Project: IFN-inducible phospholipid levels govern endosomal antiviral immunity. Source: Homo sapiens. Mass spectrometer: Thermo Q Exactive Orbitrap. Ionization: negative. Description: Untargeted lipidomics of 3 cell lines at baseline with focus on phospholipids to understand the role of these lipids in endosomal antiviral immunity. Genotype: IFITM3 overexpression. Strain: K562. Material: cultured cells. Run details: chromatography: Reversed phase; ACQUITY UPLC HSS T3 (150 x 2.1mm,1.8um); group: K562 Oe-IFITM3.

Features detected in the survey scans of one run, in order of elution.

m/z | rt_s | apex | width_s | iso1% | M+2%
288.949 | 226 | 5.5e3 | 16 | - | -
466.972 | 226 | 3.7e3 | 8 | - | -
255.590 | 227 | 5.4e3 | 22 | - | -
170.833 | 227 | 4.2e3 | 35 | - | -
373.012 | 227 | 4.0e3 | 10 | - | -
511.185 | 227 | 1.1e4 | 31 | - | -
281.177 | 227 | 4.1e3 | 15 | - | -
262.926 | 228 | 5.3e3 | 26 | - | -
327.165 | 228 | 4.2e3 | 13 | - | -
378.278 | 228 | 3.8e3 | 15 | - | -
237.118 | 229 | 3.0e4 | 3 | 19 | -
242.185 | 229 | 4.5e3 | 16 | - | -
316.189 | 229 | 4.5e3 | 29 | - | -
164.071 | 229 | 3.9e3 | 72 | - | -
217.040 | 230 | 2.4e4 | 321 | - | -
164.083 | 230 | 1.8e4 | 20 | - | -
211.920 | 230 | 6.0e3 | 75 | - | -
197.130 | 230 | 4.6e3 | 23 | - | -
180.078 | 230 | 4.2e3 | 7 | - | -
228.161 | 230 | 5.2e3 | 7 | - | -
1265.984 | 230 | 4.6e3 | 6 | - | -
512.188 | 230 | 4.2e3 | 22 | - | -
299.045 | 231 | 4.3e3 | 2 | - | -
297.048 | 232 | 1.9e4 | 3 | - | -
398.984 | 232 | 4.4e3 | 15 | - | -
309.281 | 232 | 4.0e3 | 6 | - | -
466.971 | 232 | 3.7e3 | 8 | - | -
150.067 | 232 | 2.7e4 | 23 | - | -
215.094 | 232 | 5.1e3 | 34 | - | -
191.094 | 232 | 4.8e3 | 19 | - | -
250.157 | 232 | 4.3e3 | 15 | - | -
232.966 | 232 | 4.1e3 | 11 | - | -
270.147 | 232 | 4.1e3 | 3 | - | -
249.154 | 233 | 4.4e3 | 8 | - | -
204.904 | 234 | 4.5e3 | 50 | - | -
223.098 | 234 | 3.9e3 | 10 | - | -
255.248 | 234 | 5.4e3 | 4 | - | -
366.995 | 235 | 4.4e3 | 39 | - | -
240.206 | 235 | 4.3e3 | 26 | - | -
196.109 | 235 | 4.2e3 | 19 | - | -
360.978 | 236 | 3.7e3 | 14 | - | -
254.177 | 237 | 3.8e3 | 7 | - | -
327.165 | 237 | 5.8e3 | 6 | - | -
331.001 | 237 | 4.7e3 | 6 | - | -
453.954 | 237 | 4.7e3 | 24 | - | -
788.548 | 237 | 4.6e3 | 24 | - | -
447.168 | 237 | 4.5e3 | 4 | - | -
295.913 | 237 | 3.9e3 | 5 | - | -
233.868 | 237 | 4.9e3 | 30 | - | -
221.130 | 237 | 4.4e3 | 9 | - | -
217.076 | 238 | 5.8e3 | 86 | - | -
237.975 | 238 | 4.4e3 | 4 | - | -
186.122 | 238 | 4.0e3 | 18 | - | -
444.975 | 238 | 8.9e3 | 3 | - | -
277.146 | 239 | 9.1e3 | 3 | - | -
267.161 | 239 | 4.0e3 | 10 | - | -
281.177 | 239 | 3.8e3 | 28 | - | -
207.103 | 241 | 3.8e3 | 11 | - | -
269.132 | 242 | 2.9e4 | 3 | 21 | -
1380.997 | 242 | 4.3e3 | 17 | - | -
183.005 | 242 | 3.9e3 | 18 | - | -
309.281 | 242 | 3.7e3 | 9 | - | -
164.083 | 242 | 1.6e4 | 97 | - | -
182.950 | 242 | 4.1e3 | 26 | - | -
237.951 | 242 | 4.0e3 | 29 | - | -
276.993 | 242 | 3.8e3 | 14 | - | -
293.144 | 243 | 7.7e3 | 2 | - | -
392.979 | 243 | 7.2e3 | 4 | - | -
377.916 | 243 | 4.0e3 | 20 | - | -
353.181 | 243 | 3.8e3 | 6 | - | -
209.850 | 243 | 3.8e3 | 25 | - | -
299.260 | 243 | 4.0e3 | 23 | - | -
299.045 | 244 | 4.3e3 | 7 | - | -
297.048 | 244 | 2.4e4 | 4 | - | -
255.248 | 244 | 5.3e3 | 11 | - | -
205.160 | 244 | 5.0e3 | 25 | - | -
270.209 | 245 | 5.9e3 | 9 | - | -
384.968 | 245 | 5.0e3 | 17 | - | -
365.933 | 245 | 4.5e3 | 20 | - | -
525.201 | 245 | 4.1e3 | 31 | - | -
378.951 | 245 | 3.9e3 | 12 | - | -
370.952 | 246 | 4.7e3 | 95 | - | -
445.189 | 247 | 3.2e4 | 3 | 23 | -
431.173 | 247 | 1.4e4 | 3 | - | -
342.130 | 247 | 3.9e3 | 4 | - | -
249.150 | 248 | 3.0e4 | 4 | 10 | -
223.134 | 248 | 3.0e4 | 4 | - | -
297.208 | 248 | 8.6e3 | 39 | - | -
327.219 | 248 | 4.4e3 | 55 | - | -
202.983 | 248 | 3.7e3 | 12 | - | -
237.150 | 248 | 9.6e3 | 47 | - | -
385.966 | 248 | 4.8e3 | 110 | - | -
195.139 | 249 | 1.5e4 | 5 | - | -
277.182 | 249 | 1.3e4 | 4 | - | -
236.105 | 249 | 4.6e3 | 10 | - | -
284.196 | 250 | 9.1e3 | 41 | - | -
299.224 | 250 | 5.9e3 | 5 | - | -
481.985 | 250 | 3.7e3 | 25 | - | -
255.220 | 251 | 5.4e3 | 11 | - | -
182.857 | 251 | 4.0e3 | 8 | - | -
1365.978 | 251 | 3.7e3 | 9 | - | -
253.182 | 252 | 1.2e4 | 5 | - | -
262.097 | 252 | 6.9e3 | 30 | - | -
399.982 | 252 | 5.6e3 | 54 | - | -
255.223 | 252 | 4.2e3 | 6 | - | -
226.190 | 252 | 3.8e3 | 15 | - | -
157.061 | 253 | 4.1e3 | 5 | - | -
466.971 | 253 | 4.0e3 | 14 | - | -
183.066 | 253 | 3.7e3 | 4 | - | -
461.184 | 253 | 1.8e4 | 4 | - | -
447.168 | 253 | 1.0e4 | 3 | - | -
297.048 | 253 | 5.6e3 | 2 | - | -
257.926 | 253 | 4.9e3 | 19 | - | -
265.218 | 253 | 4.8e3 | 41 | - | -
283.212 | 253 | 1.9e4 | 69 | - | -
163.040 | 253 | 3.8e3 | 61 | - | -
385.261 | 255 | 5.0e3 | 5 | - | -
1380.996 | 255 | 4.5e3 | 9 | - | -
150.067 | 255 | 1.9e4 | 6 | - | -
232.966 | 255 | 4.5e3 | 48 | - | -
288.949 | 256 | 4.3e3 | 50 | - | -
197.130 | 256 | 4.2e3 | 5 | - | -
341.181 | 256 | 4.2e3 | 11 | - | -
176.930 | 256 | 4.1e3 | 9 | - | -
219.140 | 256 | 3.8e3 | 29 | - | -
192.111 | 256 | 4.5e3 | 12 | - | -
221.155 | 256 | 4.4e3 | 21 | - | -
180.067 | 256 | 4.2e3 | 13 | - | -
366.995 | 258 | 4.6e3 | 10 | - | -
242.185 | 258 | 4.1e3 | 30 | - | -
351.121 | 258 | 4.0e3 | 13 | - | -
251.133 | 259 | 1.2e4 | 3 | - | -
299.260 | 260 | 4.3e3 | 17 | - | -
1365.977 | 260 | 4.3e3 | 8 | - | -
479.303 | 260 | 1.0e4 | 3 | - | -
295.139 | 261 | 9.8e3 | 34 | - | -
150.067 | 261 | 1.8e4 | 4 | - | -
398.984 | 261 | 4.8e3 | 10 | - | -
270.944 | 261 | 4.6e3 | 9 | - | -
276.993 | 261 | 4.6e3 | 11 | - | -
153.103 | 262 | 1.6e4 | 25 | - | -
235.135 | 262 | 6.9e3 | 51 | - | -
362.166 | 262 | 6.9e3 | 3 | - | -
197.130 | 262 | 4.1e3 | 20 | - | -
352.979 | 262 | 3.8e3 | 15 | - | -
1480.991 | 263 | 3.8e3 | 3 | - | -
200.137 | 263 | 3.7e3 | 6 | - | -
452.955 | 263 | 3.7e3 | 3 | - | -
293.179 | 263 | 5.5e3 | 11 | - | -
1380.995 | 263 | 5.3e3 | 5 | - | -
467.970 | 263 | 4.7e3 | 15 | - | -
207.012 | 264 | 5.1e3 | 13 | - | -
341.181 | 264 | 4.7e3 | 12 | - | -
534.987 | 265 | 1.6e4 | 3 | - | -
506.992 | 265 | 1.4e4 | 3 | - | -
442.995 | 265 | 1.1e4 | 3 | - | -
392.979 | 265 | 8.4e3 | 3 | - | -
788.547 | 265 | 5.4e3 | 43 | - | -
374.247 | 266 | 7.8e3 | 3 | - | -
255.248 | 266 | 5.6e3 | 20 | - | -
221.082 | 266 | 5.4e3 | 15 | - | -
1165.991 | 266 | 4.3e3 | 5 | - | -
262.926 | 266 | 3.8e3 | 9 | - | -
325.151 | 266 | 3.7e3 | 6 | - | -
150.067 | 267 | 2.3e4 | 7 | 10 | -
188.083 | 267 | 6.0e3 | 11 | - | -
305.024 | 267 | 5.5e3 | 26 | - | -
284.142 | 267 | 5.0e3 | 7 | - | -
227.196 | 267 | 3.7e3 | 13 | - | -
364.962 | 267 | 3.8e3 | 22 | - | -
174.002 | 268 | 6.5e3 | 76 | - | -
175.029 | 268 | 3.9e3 | 25 | - | -
283.139 | 269 | 1.7e4 | 35 | - | -
212.104 | 269 | 5.0e3 | 23 | - | -
511.185 | 269 | 4.7e3 | 6 | - | -
237.187 | 269 | 4.4e3 | 42 | - | -
194.094 | 269 | 3.9e3 | 34 | - | -
255.220 | 270 | 6.0e3 | 23 | - | -
192.959 | 270 | 5.8e3 | 14 | - | -
197.082 | 270 | 3.7e3 | 16 | - | -
296.901 | 270 | 4.1e3 | 48 | - | -
468.972 | 271 | 1.2e4 | 3 | - | -
213.016 | 271 | 5.0e3 | 28 | - | -
452.956 | 271 | 4.2e3 | 9 | - | -
310.158 | 271 | 4.1e3 | 5 | - | -
150.067 | 271 | 2.3e4 | 13 | - | -
512.962 | 271 | 1.4e4 | 3 | - | -
1265.984 | 271 | 6.0e3 | 39 | - | -
1281.002 | 271 | 4.4e3 | 11 | - | -
325.151 | 271 | 4.4e3 | 18 | - | -
186.122 | 271 | 4.1e3 | 19 | - | -
357.176 | 271 | 3.7e3 | 22 | - | -
219.008 | 272 | 4.2e3 | 27 | - | -
251.115 | 272 | 3.7e3 | 7 | - | -
373.012 | 272 | 3.9e3 | 8 | - | -
240.970 | 273 | 4.0e3 | 5 | - | -
168.066 | 274 | 3.9e3 | 35 | - | -
194.989 | 274 | 3.8e3 | 22 | - | -
293.214 | 275 | 4.0e3 | 11 | - | -
165.092 | 275 | 7.0e3 | 6 | - | -
397.110 | 275 | 5.2e3 | 24 | - | -
209.155 | 275 | 4.5e3 | 51 | - | -
233.868 | 275 | 4.2e3 | 24 | - | -
524.301 | 275 | 4.0e3 | 8 | - | -
309.147 | 276 | 5.0e3 | 38 | - | -
183.066 | 276 | 4.4e3 | 20 | - | -
481.297 | 276 | 4.1e3 | 3 | - | -
296.224 | 277 | 1.3e4 | 53 | - | -
453.954 | 277 | 4.1e3 | 28 | - | -
315.256 | 277 | 4.1e3 | 13 | - | -
183.005 | 277 | 3.8e3 | 23 | - | -
208.110 | 278 | 3.8e3 | 15 | - | -
167.144 | 278 | 1.3e4 | 4 | - | -
220.914 | 278 | 5.0e3 | 14 | - | -
268.237 | 278 | 4.3e3 | 100 | - | -
271.942 | 279 | 7.6e3 | 56 | - | -
296.261 | 279 | 4.2e3 | 24 | - | -
182.082 | 280 | 4.2e3 | 38 | - | -
207.139 | 280 | 9.0e3 | 29 | - | -
310.158 | 280 | 6.6e3 | 25 | - | -
313.182 | 280 | 6.3e3 | 4 | - | -
311.224 | 281 | 8.9e3 | 72 | - | -
379.235 | 281 | 4.1e3 | 2 | - | -
176.895 | 281 | 4.0e3 | 27 | - | -
222.961 | 281 | 3.8e3 | 11 | - | -
250.121 | 281 | 3.7e3 | 7 | - | -
387.288 | 282 | 3.0e4 | 3 | 23 | -
211.063 | 282 | 4.8e3 | 9 | - | -
253.146 | 283 | 4.7e3 | 26 | - | -
152.071 | 283 | 3.7e3 | 54 | - | -
299.260 | 283 | 4.7e3 | 4 | - | -
242.874 | 284 | 4.9e3 | 8 | - | -
309.281 | 284 | 3.7e3 | 5 | - | -
150.067 | 284 | 1.8e4 | 3 | - | -
236.105 | 284 | 5.4e3 | 12 | - | -
195.114 | 285 | 5.1e3 | 55 | - | -
324.156 | 285 | 4.8e3 | 11 | - | -
371.950 | 285 | 3.7e3 | 6 | - | -
225.008 | 285 | 1.1e4 | 3 | - | -
381.011 | 285 | 4.7e3 | 49 | - | -
385.966 | 285 | 3.9e3 | 8 | - | -
180.067 | 285 | 3.8e3 | 11 | - | -
473.220 | 286 | 1.2e4 | 9 | - | -
255.220 | 286 | 5.4e3 | 5 | - | -
383.136 | 286 | 4.0e3 | 6 | - | -
307.160 | 286 | 1.5e4 | 4 | 20 | -
316.980 | 286 | 5.3e3 | 39 | - | -
297.171 | 286 | 5.1e3 | 8 | - | -
276.993 | 286 | 4.0e3 | 13 | - | -
225.125 | 286 | 3.8e3 | 22 | - | -
170.118 | 286 | 3.8e3 | 3 | - | -
313.240 | 287 | 8.5e3 | 11 | - | -
399.277 | 287 | 6.9e3 | 10 | - | -
459.204 | 287 | 4.9e3 | 11 | - | -
289.088 | 287 | 7.2e3 | 14 | - | -
297.137 | 287 | 5.8e3 | 7 | - | -
279.165 | 287 | 4.4e3 | 8 | - | -
1380.997 | 289 | 4.5e3 | 16 | - | -
442.109 | 290 | 3.2e4 | 4 | - | -
415.140 | 290 | 3.1e4 | 4 | - | -
216.854 | 290 | 2.9e4 | 6 | - | -
429.155 | 290 | 2.7e4 | 4 | - | -
428.093 | 290 | 2.7e4 | 4 | - | -
441.111 | 290 | 2.5e4 | 4 | - | -
423.139 | 290 | 2.5e4 | 5 | - | -
161.913 | 290 | 2.3e4 | 7 | - | -
178.859 | 290 | 2.2e4 | 6 | - | -
177.860 | 290 | 2.2e4 | 6 | - | -
174.861 | 290 | 1.9e4 | 6 | - | -
349.131 | 290 | 1.7e4 | 5 | - | -
359.086 | 290 | 1.5e4 | 25 | - | -
170.833 | 290 | 1.5e4 | 6 | - | -
305.141 | 290 | 1.4e4 | 4 | - | -
270.217 | 290 | 1.3e4 | 77 | - | -
253.182 | 290 | 1.2e4 | 6 | - | -
267.198 | 290 | 1.2e4 | 19 | - | -
427.095 | 290 | 1.2e4 | 6 | - | -
385.098 | 290 | 1.2e4 | 4 | - | -
524.113 | 290 | 1.2e4 | 5 | - | -
212.850 | 290 | 1.1e4 | 6 | - | -
182.856 | 290 | 1.0e4 | 6 | - | -
217.854 | 290 | 1.0e4 | 5 | - | -
243.197 | 290 | 9.8e3 | 11 | - | -
377.163 | 290 | 9.6e3 | 5 | - | -
182.861 | 290 | 9.4e3 | 6 | - | -
315.895 | 290 | 9.4e3 | 7 | - | -
210.849 | 290 | 9.0e3 | 6 | - | -
168.836 | 290 | 8.8e3 | 5 | - | -
176.859 | 290 | 8.6e3 | 6 | - | -
237.872 | 290 | 8.4e3 | 7 | - | -
448.140 | 290 | 8.3e3 | 9 | - | -
180.856 | 290 | 8.2e3 | 6 | - | -
209.850 | 290 | 8.0e3 | 6 | - | -
201.859 | 290 | 7.6e3 | 6 | - | -
250.157 | 290 | 7.4e3 | 6 | - | -
228.169 | 290 | 7.4e3 | 4 | - | -
179.857 | 290 | 7.0e3 | 6 | - | -
167.071 | 290 | 6.9e3 | 21 | - | -
208.849 | 290 | 6.1e3 | 8 | - | -
213.016 | 290 | 5.8e3 | 9 | - | -
204.904 | 290 | 4.6e3 | 14 | - | -
309.154 | 291 | 3.1e4 | 31 | - | -
316.891 | 291 | 2.9e4 | 6 | 20 | -
180.859 | 291 | 2.9e4 | 6 | - | -
325.104 | 291 | 1.9e4 | 5 | - | -
366.101 | 291 | 1.6e4 | 5 | - | -
505.142 | 291 | 1.6e4 | 6 | - | -
585.292 | 291 | 1.5e4 | 5 | - | -
523.114 | 291 | 1.4e4 | 5 | - | -
310.240 | 291 | 1.3e4 | 10 | - | -
464.129 | 291 | 1.1e4 | 6 | - | -
258.902 | 291 | 1.0e4 | 8 | - | -
179.860 | 291 | 9.4e3 | 6 | - | -
237.917 | 291 | 9.0e3 | 9 | - | -
239.166 | 291 | 8.1e3 | 25 | - | -
238.871 | 291 | 7.4e3 | 10 | - | -
255.161 | 291 | 6.9e3 | 18 | - | -
239.914 | 291 | 6.7e3 | 17 | - | -
206.851 | 291 | 6.3e3 | 8 | - | -
271.193 | 291 | 6.0e3 | 20 | - | -
293.250 | 291 | 6.0e3 | 11 | - | -
416.024 | 291 | 6.0e3 | 13 | - | -
524.301 | 291 | 5.9e3 | 13 | - | -
295.265 | 291 | 5.4e3 | 13 | - | -
150.889 | 291 | 5.3e3 | 7 | - | -
256.201 | 291 | 5.2e3 | 23 | - | -
214.153 | 291 | 4.8e3 | 24 | - | -
242.185 | 291 | 4.7e3 | 10 | - | -
351.219 | 291 | 4.6e3 | 37 | - | -
154.098 | 291 | 4.3e3 | 61 | - | -
461.154 | 291 | 4.2e3 | 49 | - | -
158.979 | 291 | 4.1e3 | 9 | - | -
200.137 | 291 | 4.0e3 | 60 | - | -
157.098 | 291 | 3.7e3 | 29 | - | -
297.170 | 293 | 6.5e3 | 18 | - | -
307.079 | 294 | 7.8e3 | 24 | - | -
153.092 | 294 | 4.4e3 | 94 | - | -
194.989 | 294 | 4.4e3 | 9 | - | -
355.250 | 294 | 3.7e3 | 4 | - | -
206.094 | 295 | 5.0e3 | 17 | - | -
216.125 | 295 | 4.2e3 | 18 | - | -
328.986 | 295 | 4.0e3 | 9 | - | -
150.067 | 296 | 2.3e4 | 19 | - | -
317.978 | 296 | 6.2e3 | 6 | - | -
296.261 | 297 | 3.9e3 | 6 | - | -
240.969 | 297 | 4.8e3 | 4 | - | -
255.220 | 298 | 5.9e3 | 10 | - | -
387.028 | 298 | 5.4e3 | 18 | - | -
1265.983 | 298 | 4.9e3 | 14 | - | -
212.104 | 298 | 4.3e3 | 27 | - | -
152.082 | 298 | 4.0e3 | 28 | - | -
197.082 | 298 | 4.7e3 | 26 | - | -
195.103 | 298 | 4.0e3 | 43 | - | -
355.113 | 299 | 5.8e3 | 15 | - | -
179.716 | 299 | 5.5e3 | 25 | - | -
297.140 | 299 | 5.2e3 | 14 | - | -
192.114 | 299 | 5.1e3 | 23 | - | -
236.141 | 299 | 5.0e3 | 17 | - | -
209.005 | 299 | 4.5e3 | 31 | - | -
309.281 | 299 | 4.3e3 | 23 | - | -
380.161 | 299 | 3.7e3 | 12 | - | -
255.089 | 299 | 3.7e3 | 9 | - | -
300.154 | 299 | 9.3e3 | 24 | - | -
358.207 | 299 | 7.1e3 | 3 | - | -
383.136 | 299 | 4.8e3 | 17 | - | -
272.232 | 299 | 4.2e3 | 22 | - | -
448.140 | 299 | 4.2e3 | 6 | - | -
365.142 | 300 | 1.1e4 | 22 | - | -
297.172 | 300 | 7.6e3 | 13 | - | -
181.947 | 300 | 4.8e3 | 67 | - | -
295.139 | 300 | 4.0e3 | 11 | - | -
299.260 | 300 | 4.0e3 | 22 | - | -
186.122 | 300 | 3.9e3 | 24 | - | -
1365.977 | 300 | 4.9e3 | 49 | - | -
285.066 | 301 | 5.0e3 | 3 | - | -
183.066 | 301 | 4.6e3 | 12 | - | -
157.061 | 301 | 4.1e3 | 15 | - | -
331.001 | 301 | 3.8e3 | 14 | - | -
296.901 | 301 | 4.1e3 | 3 | - | -
224.141 | 301 | 3.7e3 | 11 | - | -
160.976 | 302 | 4.4e3 | 32 | - | -
453.954 | 302 | 4.3e3 | 32 | - | -
220.914 | 302 | 4.1e3 | 31 | - | -
248.141 | 302 | 4.1e3 | 16 | - | -
299.082 | 302 | 1.0e4 | 4 | - | -
297.137 | 302 | 7.8e3 | 16 | - | -
382.132 | 303 | 2.5e4 | 18 | - | -
194.082 | 303 | 1.5e4 | 4 | - | -
321.176 | 303 | 1.2e4 | 6 | - | -
421.157 | 304 | 1.1e4 | 4 | - | -
431.185 | 304 | 2.6e4 | 4 | 27 | -
448.176 | 304 | 1.4e4 | 4 | - | -
339.328 | 304 | 4.3e3 | 42 | - | -
150.067 | 305 | 2.3e4 | 5 | - | -
203.094 | 305 | 4.5e3 | 13 | - | -
397.080 | 305 | 3.8e3 | 6 | - | -
277.186 | 305 | 1.0e4 | 31 | - | -
276.942 | 305 | 5.9e3 | 35 | - | -
162.940 | 305 | 3.8e3 | 27 | - | -
214.153 | 306 | 4.5e3 | 18 | - | -
